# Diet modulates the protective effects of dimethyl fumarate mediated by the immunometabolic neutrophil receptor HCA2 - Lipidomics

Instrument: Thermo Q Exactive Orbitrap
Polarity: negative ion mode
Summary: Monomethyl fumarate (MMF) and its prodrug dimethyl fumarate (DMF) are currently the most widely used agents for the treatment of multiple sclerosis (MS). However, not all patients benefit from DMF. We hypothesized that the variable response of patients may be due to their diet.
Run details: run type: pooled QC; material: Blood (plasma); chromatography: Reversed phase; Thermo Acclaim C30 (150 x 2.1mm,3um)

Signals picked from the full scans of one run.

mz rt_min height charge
1118.575 13.10 1.5e5 1
2096.122 13.10 1.4e5 -
1098.541 13.10 1.4e5 -
1094.528 13.10 1.3e5 1
1012.608 13.10 1.2e5 -
1983.202 13.10 1.1e5 1
1121.548 13.10 1.1e5 -
2030.142 13.10 9.8e4 -
1814.147 13.10 9.3e4 1
1080.598 13.10 9.2e4 -
786.601 13.10 7.7e4 -
1187.567 13.10 7.1e4 -
1646.229 13.15 4.2e5 -
1211.802 13.15 3.4e5 1
1240.533 13.15 3.1e5 1
718.540 13.15 2.2e5 -
1165.795 13.15 2.1e5 -
1308.521 13.15 2.0e5 -
1548.877 13.15 1.7e5 1
1918.176 13.15 1.5e5 1
1053.559 13.15 1.3e5 1
1987.173 13.15 1.1e5 1
1195.600 13.15 1.0e5 -
898.584 13.15 9.4e4 -
1046.527 13.15 9.1e4 -
1114.511 13.15 8.0e4 -
2054.151 13.15 7.7e4 1
871.672 13.15 7.7e4 -
1254.552 13.15 6.9e4 -
1377.512 13.15 6.2e4 -
860.583 13.22 8.2e5 1
1714.219 13.22 3.0e5 1
1782.204 13.22 2.3e5 1
1850.192 13.22 1.9e5 1
1618.263 13.22 1.6e5 -
1685.241 13.22 1.5e5 1
1672.245 13.22 1.3e5 1
928.571 13.22 1.2e5 -
1753.231 13.22 1.1e5 1
818.623 13.22 6.9e4 -
796.550 13.26 6.5e5 1
965.622 13.26 6.2e5 1
866.629 13.26 5.9e5 1
1033.609 13.26 4.6e5 1
1063.591 13.26 4.4e5 1
844.550 13.26 4.4e5 1
950.613 13.26 4.3e5 1
864.536 13.26 3.0e5 1
1101.597 13.26 3.0e5 1
790.601 13.26 2.8e5 1
912.538 13.26 2.6e5 1
1018.603 13.26 2.2e5 1
932.525 13.26 1.9e5 -
980.524 13.26 1.8e5 1
771.576 13.26 1.3e5 -
1086.589 13.26 1.3e5 1
1822.223 13.26 1.2e5 -
848.595 13.26 1.1e5 -
1740.232 13.26 1.1e5 1
940.629 13.26 1.0e5 -
984.564 13.26 1.0e5 -
819.620 13.26 9.5e4 -
1808.220 13.26 9.4e4 1
986.576 13.26 9.4e4 -
916.574 13.26 9.2e4 -
1889.207 13.26 9.0e4 -
875.618 13.26 8.1e4 -
1008.619 13.26 7.8e4 -
1877.214 13.26 7.3e4 -
873.641 13.26 6.9e4 -
911.655 13.26 6.8e4 -
902.651 13.26 6.8e4 -
934.615 13.26 6.5e4 -
1002.604 13.26 5.7e4 -
767.608 13.26 5.7e4 -
1944.199 13.26 5.4e4 -
1169.585 13.32 1.6e5 1
1237.573 13.32 1.0e5 1
1076.606 13.32 8.6e4 -
966.571 13.32 7.3e4 -
1305.561 13.32 6.2e4 -
1322.542 13.32 5.9e4 -
1116.505 13.32 5.3e4 -
1124.561 13.32 3.8e4 -
812.546 13.37 6.8e5 1
880.533 13.37 3.0e5 1
948.521 13.37 2.4e5 1
1016.509 13.37 1.8e5 1
891.603 13.37 1.6e5 1
824.621 13.37 1.2e5 1
881.681 13.37 1.0e5 -
1084.496 13.37 1.0e5 1
865.584 13.37 9.1e4 -
820.551 13.37 7.2e4 -
910.618 13.37 5.5e4 -
821.618 13.37 5.3e4 -
888.614 13.37 4.9e4 -
1153.486 13.37 4.2e4 -
1220.471 13.37 4.0e4 -
1468.893 13.42 8.8e5 1
1444.497 13.42 5.4e4 -
688.592 13.42 4.9e4 -
1604.867 13.42 4.5e4 -
838.600 13.46 4.3e5 1
868.647 13.46 3.8e5 -
1456.893 13.46 3.7e5 1
722.517 13.46 2.1e5 1
790.575 13.46 1.5e5 1
940.684 13.46 1.4e5 1
1536.881 13.46 1.3e5 1
934.660 13.46 8.8e4 1
906.588 13.46 8.8e4 1
974.577 13.46 6.0e4 -
1524.881 13.46 6.0e4 -
1004.623 13.46 3.8e4 -
842.632 13.49 7.4e5 1
920.649 13.49 4.5e5 1
869.651 13.49 4.4e5 -
1494.910 13.49 4.2e5 1
896.687 13.49 2.4e5 1
1381.862 13.49 2.1e5 1
1449.849 13.49 1.2e5 1
988.635 13.49 1.1e5 1
1100.839 13.49 9.1e4 1
1562.897 13.49 7.1e4 1
936.637 13.49 5.2e4 1
813.589 13.49 4.8e4 -
866.676 13.49 4.1e4 -
529.464 13.54 1.4e5 1
1512.489 13.54 4.4e4 -
525.433 13.54 3.8e4 -
786.569 13.58 3.1e5 1
894.664 13.58 1.4e5 1
916.649 13.58 1.2e5 1
612.560 13.58 9.5e4 1
748.532 13.58 7.3e4 -
566.554 13.58 6.4e4 -
854.557 13.58 5.1e4 -
966.698 13.58 4.7e4 -
1392.495 13.58 3.7e4 1
1062.589 13.61 6.9e5 -
666.512 13.61 5.6e5 -
1130.577 13.61 4.9e5 1
1198.565 13.61 3.4e5 1
764.563 13.61 2.6e5 1
1266.551 13.61 2.5e5 1
1334.538 13.61 1.7e5 1
1402.526 13.61 1.2e5 1
1470.514 13.61 9.2e4 1
1052.560 13.61 8.7e4 -
1120.546 13.61 8.6e4 -
1188.533 13.61 8.5e4 -
1147.567 13.61 7.2e4 -
1212.581 13.61 6.3e4 1
1079.579 13.61 6.2e4 -
1215.553 13.61 6.0e4 -
1122.550 13.61 5.9e4 -
1283.538 13.61 5.4e4 1
735.504 13.61 5.4e4 -
1348.557 13.61 5.2e4 -
1011.591 13.61 5.0e4 -
1034.561 13.61 5.0e4 -
1324.505 13.61 4.8e4 1
1606.491 13.61 4.6e4 -
1672.257 13.61 4.6e4 -
1351.527 13.61 4.0e4 -
1416.546 13.61 4.0e4 -
1102.547 13.61 3.9e4 -
1056.574 13.61 3.9e4 -
1065.604 13.61 3.8e4 -
862.600 13.65 7.3e5 1
609.560 13.65 6.0e5 1
1034.740 13.65 1.8e5 1
930.588 13.65 1.4e5 1
988.734 13.65 8.0e4 1
1144.593 13.65 7.1e4 1
998.577 13.65 6.5e4 1
1280.567 13.65 6.1e4 1
653.586 13.65 5.9e4 -
1256.518 13.65 5.9e4 1
1538.500 13.65 5.9e4 1
1190.537 13.65 4.7e4 -
943.606 13.65 4.4e4 -
858.540 13.65 4.3e4 -
941.632 13.65 4.0e4 -
1134.552 13.65 3.9e4 1
563.554 13.69 2.5e5 1
794.574 13.69 1.9e5 1
626.550 13.69 1.4e5 1
599.531 13.69 1.1e5 -
805.647 13.69 8.6e4 -
896.642 13.69 7.3e4 -
854.632 13.69 6.0e4 -
1066.565 13.69 5.9e4 1
870.625 13.74 2.0e5 1
943.676 13.74 1.3e5 1
1011.665 13.74 7.9e4 -
815.668 13.74 6.8e4 -
875.690 13.79 6.3e5 1
890.632 13.79 5.2e5 1
904.572 13.79 2.4e5 1
1251.589 13.79 1.4e5 1
972.560 13.79 1.3e5 1
958.619 13.79 9.3e4 1
1040.549 13.79 9.0e4 1
1355.846 13.79 7.8e4 1
688.591 13.79 6.5e4 -
1108.535 13.79 5.0e4 -
1026.607 13.79 5.0e4 -
1079.650 13.79 4.8e4 -
1455.553 13.79 4.0e4 -
783.641 13.82 8.3e5 1
780.639 13.82 8.3e5 1
979.639 13.82 6.6e5 1
1047.627 13.82 4.3e5 1
754.579 13.82 3.6e5 1
1115.614 13.82 3.2e5 1
816.617 13.82 2.5e5 1
1183.602 13.82 2.1e5 1
636.596 13.82 1.9e5 1
894.628 13.82 1.5e5 1
1646.979 13.82 1.5e5 1
682.602 13.82 1.2e5 1
1387.873 13.82 1.1e5 1
1510.902 13.82 9.6e4 1
1319.577 13.82 9.0e4 1
993.654 13.82 8.6e4 -
2282.513 13.82 7.6e4 1
2268.547 13.82 7.5e4 -
822.567 13.82 6.2e4 -
1553.860 13.82 5.1e4 -
1292.757 13.82 4.9e4 -
887.690 13.82 4.3e4 -
1604.868 13.87 9.1e5 1
610.580 13.87 6.3e5 1
956.670 13.87 5.4e5 1
878.652 13.87 5.1e5 1
1672.857 13.87 3.9e5 1
905.672 13.87 3.3e5 1
1008.723 13.87 3.2e5 1
932.709 13.87 3.0e5 1
1469.395 13.87 2.7e5 1
1503.388 13.87 2.3e5 1
1503.890 13.87 2.1e5 -
1537.383 13.87 1.9e5 1
734.500 13.87 1.5e5 -
1571.374 13.87 1.5e5 2
1136.861 13.87 1.5e5 1
1740.844 13.87 1.5e5 1
962.719 13.87 1.4e5 1
1605.369 13.87 1.4e5 1
926.918 13.87 1.1e5 2
673.576 13.87 9.9e4 -
1076.711 13.87 8.9e4 1
1639.362 13.87 8.9e4 -
1550.896 13.87 8.5e4 1
892.924 13.87 8.5e4 2
972.617 13.87 7.8e4 -
1061.641 13.87 7.7e4 -
762.568 13.87 7.3e4 1
1808.831 13.87 7.2e4 1
994.905 13.87 6.9e4 2
1618.888 13.87 6.5e4 1
1686.879 13.87 6.1e4 1
1639.866 13.87 6.1e4 -
1092.645 13.87 5.9e4 -
1326.751 13.87 5.7e4 -
1197.619 13.87 5.3e4 -
902.696 13.87 5.1e4 -
367.225 13.87 5.0e4 -
893.624 13.87 4.8e4 -
1028.900 13.87 4.7e4 2
1662.826 13.87 4.7e4 -
367.476 13.87 4.5e4 -
1265.606 13.87 4.5e4 -
1595.844 13.87 4.4e4 -
736.568 13.87 4.0e4 -
1621.862 13.87 3.9e4 -
1062.892 13.87 3.7e4 -
857.679 13.92 5.0e5 1
656.586 13.92 4.1e5 1
1452.899 13.92 1.9e5 1
925.667 13.92 1.4e5 1
1024.659 13.92 1.2e5 1
646.557 13.92 8.9e4 -
960.912 13.92 7.2e4 2
1219.810 13.96 1.0e5 1
624.560 13.96 5.4e4 -
802.489 13.96 5.4e4 -
724.532 13.96 4.1e4 -
828.597 13.99 5.8e5 1
788.585 13.99 3.8e5 1
846.568 13.99 3.7e5 1
849.674 13.99 3.7e5 1
820.612 13.99 2.6e5 1
982.543 13.99 1.8e5 1
896.584 13.99 1.4e5 1
1050.531 13.99 1.3e5 1
790.544 13.99 7.6e4 1
917.660 13.99 7.6e4 -
856.572 13.99 6.0e4 -
706.530 13.99 5.0e4 -
789.649 13.99 4.9e4 -
986.653 13.99 4.8e4 -
1500.920 14.05 3.9e5 1
914.556 14.05 2.0e5 1
873.677 14.05 1.9e5 1
918.664 14.05 1.7e5 1
864.615 14.05 1.4e5 1
1118.517 14.05 7.5e4 -
964.573 14.05 6.9e4 1
740.564 14.05 6.7e4 -
1186.505 14.05 5.6e4 -
808.627 14.05 5.2e4 -
1568.908 14.05 5.2e4 1
1032.560 14.05 5.1e4 1
941.665 14.05 4.5e4 -
862.668 14.09 7.5e5 1
868.648 14.09 5.8e5 1
752.564 14.09 4.4e5 1
766.579 14.09 3.0e5 1
930.656 14.09 2.4e5 1
852.636 14.09 2.0e5 -
1265.815 14.09 1.4e5 1
936.635 14.09 1.0e5 1
820.553 14.09 9.2e4 -
854.637 14.09 8.8e4 -
998.644 14.09 7.9e4 -
498.786 14.09 6.8e4 -
1004.624 14.09 5.9e4 -
834.568 14.09 5.5e4 -
512.801 14.09 5.4e4 -
1072.611 14.09 3.9e4 -
757.625 14.13 2.6e5 1
953.626 14.13 2.3e5 1
1021.614 14.13 1.8e5 1
662.612 14.13 1.1e5 1
708.618 14.13 8.0e4 -
1225.577 14.13 7.3e4 1
1293.566 14.13 5.6e4 1
802.643 14.13 4.1e4 -
1361.555 14.13 4.0e4 1
812.585 14.17 3.6e5 1
1050.590 14.17 2.1e5 1
1118.578 14.17 1.6e5 1
1089.602 14.17 1.3e5 1
1020.619 14.17 1.3e5 -
1254.552 14.17 1.0e5 1
1157.589 14.17 1.0e5 1
1178.783 14.17 8.3e4 -
654.607 14.17 7.9e4 -
880.572 14.17 7.7e4 -
700.613 14.17 7.7e4 -
1322.541 14.17 6.8e4 1
937.675 14.17 4.8e4 1
1224.580 14.17 4.7e4 -
665.506 14.17 4.1e4 -
870.567 14.22 7.7e5 1
914.615 14.22 4.4e5 1
938.555 14.22 4.0e5 1
1006.543 14.22 3.2e5 1
982.603 14.22 2.8e5 1
1074.529 14.22 2.3e5 1
786.605 14.22 2.3e5 1
952.631 14.22 2.0e5 -
869.681 14.22 1.8e5 1
1142.517 14.22 1.7e5 1
1193.794 14.22 1.2e5 1
1186.565 14.22 1.2e5 1
1210.503 14.22 1.2e5 1
1088.606 14.22 8.9e4 -
1278.489 14.22 8.8e4 1
1147.786 14.22 7.6e4 1
1346.479 14.22 6.2e4 1
1156.594 14.22 6.1e4 -
1321.333 14.22 5.2e4 1
1414.465 14.22 4.5e4 -
860.539 14.22 4.3e4 -
1292.572 14.22 3.9e4 -
1182.611 14.22 3.8e4 -
1064.500 14.22 3.7e4 -
892.648 14.25 8.8e5 1
910.658 14.25 6.0e5 -
908.645 14.25 2.9e5 1
906.588 14.25 2.7e5 1
960.636 14.25 1.6e5 1
974.576 14.25 1.5e5 1
830.634 14.25 1.4e5 1
1042.564 14.25 1.3e5 1
978.648 14.25 1.1e5 -
1028.625 14.25 1.0e5 1
1110.552 14.25 8.0e4 1
976.635 14.25 7.1e4 1
1096.612 14.25 6.9e4 1
1046.636 14.25 6.5e4 -
1246.526 14.25 5.9e4 1
966.700 14.25 5.8e4 -
1178.540 14.25 5.6e4 1
1390.528 14.25 5.4e4 1
1164.601 14.25 5.0e4 1
